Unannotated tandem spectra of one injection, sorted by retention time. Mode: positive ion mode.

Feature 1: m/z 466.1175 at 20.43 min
strong (>30%): 425.0908 443.1014
medium (5-30%): 163.0754 249.0070 267.0175 466.1175
weak (<5%): 84.9592 239.0227 397.0960 461.1118

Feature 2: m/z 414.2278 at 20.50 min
strong (>30%): 74.0971 163.0754 341.1385
medium (5-30%): 165.0547
weak (<5%): 137.0599

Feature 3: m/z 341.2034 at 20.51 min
strong (>30%): 163.0754
medium (5-30%): 133.0285 137.0599 165.0547 177.0548
weak (<5%): 133.0651 135.0442 153.0547 201.0912 323.1282

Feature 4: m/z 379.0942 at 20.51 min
strong (>30%): 379.0946
medium (5-30%): 122.1047 323.0882 338.1124
weak (<5%): 65.0700 93.0706 121.1011 302.1678 327.6694

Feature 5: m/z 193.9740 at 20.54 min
strong (>30%): 130.0171 135.0441 141.9705 170.9732
medium (5-30%): 58.0659 59.0499 101.0602 108.9613 142.9782 148.0274 152.9468 156.9579 170.9586
weak (<5%): 111.9691

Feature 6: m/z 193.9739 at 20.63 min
strong (>30%): 130.0170 135.0443 141.9707 170.9728
medium (5-30%): 58.0659 59.0500 108.9613 135.1166 142.9783 148.0275 152.9484 170.9586
weak (<5%): 60.0532 156.9577

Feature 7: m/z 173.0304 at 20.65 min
strong (>30%): 122.0195 150.0142
medium (5-30%): 132.0037 149.9405 173.0300
weak (<5%): 99.0038 104.0091 109.1016 131.9300 137.0598 145.0349

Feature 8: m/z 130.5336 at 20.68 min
strong (>30%): 87.0046
medium (5-30%): 77.9993 96.0098 113.9640
weak (<5%): 99.0141 110.0204

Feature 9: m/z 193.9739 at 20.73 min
strong (>30%): 130.0170 135.0442 141.9702 170.9729
medium (5-30%): 58.0659 59.0499 108.9613 142.9785 148.0275 152.9482 170.9589
weak (<5%): 101.0604 111.9685 156.9574

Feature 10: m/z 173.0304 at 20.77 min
strong (>30%): 122.0195 150.0143
medium (5-30%): 57.0707 73.0403 117.0299 132.0038 149.9404
weak (<5%): 86.0969 99.0036 109.1017 131.9299 148.9775 173.0303

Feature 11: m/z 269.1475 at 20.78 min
strong (>30%): 166.0475 269.1473
medium (5-30%): 80.9484 251.2001
weak (<5%): 64.0164 95.0862 97.0629 195.0737

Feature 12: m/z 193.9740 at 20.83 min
strong (>30%): 130.0170 135.0442 141.9705 170.9730
medium (5-30%): 58.0658 59.0498 108.9616 142.9781 148.0274 152.9486 156.9575 170.9590
weak (<5%): 125.9641 155.9743

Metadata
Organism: Piper nigrum
Instrument: Q Exactive
Material: leaf
Data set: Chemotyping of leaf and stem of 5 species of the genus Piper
